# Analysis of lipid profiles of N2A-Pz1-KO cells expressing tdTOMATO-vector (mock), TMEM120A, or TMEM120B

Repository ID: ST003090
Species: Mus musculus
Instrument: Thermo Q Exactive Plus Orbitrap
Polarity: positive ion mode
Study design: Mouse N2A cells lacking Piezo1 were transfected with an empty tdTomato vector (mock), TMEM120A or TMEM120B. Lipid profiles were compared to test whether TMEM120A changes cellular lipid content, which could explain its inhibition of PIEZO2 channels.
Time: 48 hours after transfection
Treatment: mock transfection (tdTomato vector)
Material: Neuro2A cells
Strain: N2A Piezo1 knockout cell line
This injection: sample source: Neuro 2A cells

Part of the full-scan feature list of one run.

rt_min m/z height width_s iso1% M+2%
14.19 860.6359 1.9e5 17 - -
14.19 845.6073 1.3e5 6 - -
14.19 948.7248 1.2e5 7 - -
14.19 461.3658 1.0e5 6 - -
14.20 762.6270 5.7e5 8 23 -
14.20 560.5150 5.0e5 11 - -
14.20 541.4819 3.3e5 12 - -
14.20 605.5493 1.8e5 13 - -
14.20 946.7170 1.8e5 10 - -
14.20 819.6656 1.4e5 6 - -
14.20 668.5966 1.3e5 6 - -
14.20 659.5640 1.3e5 4 - -
14.20 496.5082 8.3e4 3 - -
14.21 732.5790 5.2e5 11 - -
14.21 644.5815 3.3e5 13 - -
14.21 721.5057 2.9e5 12 - -
14.21 818.6427 2.6e5 12 - -
14.21 832.6409 1.5e5 4 - -
14.21 870.6200 9.9e4 5 - -
14.21 800.6699 6.4e5 12 37 -
14.21 749.5778 5.5e5 11 - -
14.21 592.5654 5.3e5 12 - -
14.21 516.4979 1.6e5 9 - -
14.21 650.0042 1.5e5 6 - -
14.21 819.5694 1.4e5 10 - -
14.21 372.3181 1.0e5 9 - -
14.21 831.6933 9.7e4 5 - -
14.22 776.5555 2.0e5 12 - -
14.22 612.5558 1.4e5 7 - -
14.22 692.5206 9.4e4 5 - -
14.23 804.6369 5.4e5 11 - -
14.23 846.6685 2.1e5 6 - -
14.23 972.7327 1.9e5 9 - -
14.23 875.6911 1.8e5 12 - -
14.23 568.5007 1.5e5 7 - -
14.23 594.5721 9.6e4 3 - -
14.23 851.6552 9.5e4 5 - -
14.24 905.3518 1.9e5 9 - -
14.24 693.5610 1.8e5 6 - -
14.24 658.5606 1.6e5 14 - -
14.24 780.1105 1.3e5 4 - -
14.24 838.5580 1.2e5 4 - -
14.24 780.5508 9.9e4 6 - -
14.24 806.5680 8.4e4 3 - -
14.24 556.4927 7.9e4 6 - -
14.24 850.7436 7.9e4 5 - -
14.24 840.5724 7.6e4 5 - -
14.24 326.2530 7.5e4 9 - -
14.25 758.2207 6.7e5 12 - -
14.25 781.5926 6.4e5 13 - -
14.25 658.5396 3.7e5 10 45 -
14.25 550.4905 3.1e5 9 20 -
14.25 896.6336 2.0e5 13 54 -
14.25 367.3351 1.5e5 9 - -
14.25 1061.2846 1.4e5 7 - -
14.25 833.6723 1.2e5 8 - -
14.25 740.5567 8.2e4 6 - -
14.25 520.4354 8.1e4 9 - -
14.25 622.5398 7.7e4 8 - -
14.26 787.6396 4.9e5 13 - -
14.26 892.6619 1.7e5 15 80 -
14.26 761.2188 1.7e5 9 - -
14.26 805.6396 1.6e5 5 - -
14.26 860.6725 1.4e5 16 63 -
14.26 833.6472 1.2e5 10 - -
14.26 620.5966 8.2e4 5 - -
14.27 759.2210 5.3e5 10 - -
14.27 567.4974 3.2e5 11 - -
14.27 645.5849 1.6e5 10 - -
14.27 606.5526 1.2e5 6 - -
14.27 728.6029 9.2e4 23 - -
14.28 589.4793 3.8e5 10 48 -
14.28 888.3247 3.4e5 6 - -
14.28 593.5688 2.7e5 11 - -
14.28 878.6831 1.8e5 11 - -
14.28 793.1177 1.7e5 6 - -
14.28 719.6000 1.7e5 8 - -
14.28 539.5027 1.6e5 11 - -
14.28 823.6027 2.5e5 13 - -
14.28 576.5052 1.2e5 27 - -
14.28 624.4201 9.7e4 8 - -
14.28 898.6508 9.5e4 14 - -
14.28 340.2921 9.1e4 7 - -
14.28 732.2686 8.6e4 8 - -
14.29 760.2180 3.5e5 11 - -
14.29 1060.2805 3.3e5 8 - -
14.29 1077.3075 2.2e5 7 39 -
14.29 876.7593 1.9e5 6 - -
14.29 779.6079 1.8e5 9 - -
14.29 846.6000 1.1e5 7 - -
14.29 680.6181 7.5e4 3 - -
14.30 572.5241 5.9e5 11 - -
14.30 718.5968 3.0e5 10 - -
14.30 889.3282 1.5e5 7 - -
14.30 638.5711 1.4e5 5 - -
14.30 904.8315 1.1e5 7 - -
14.30 700.2515 1.1e5 12 - -
14.30 550.6276 9.7e4 10 - -
14.30 589.4174 9.3e4 9 - -
14.31 615.4950 2.5e5 10 - -
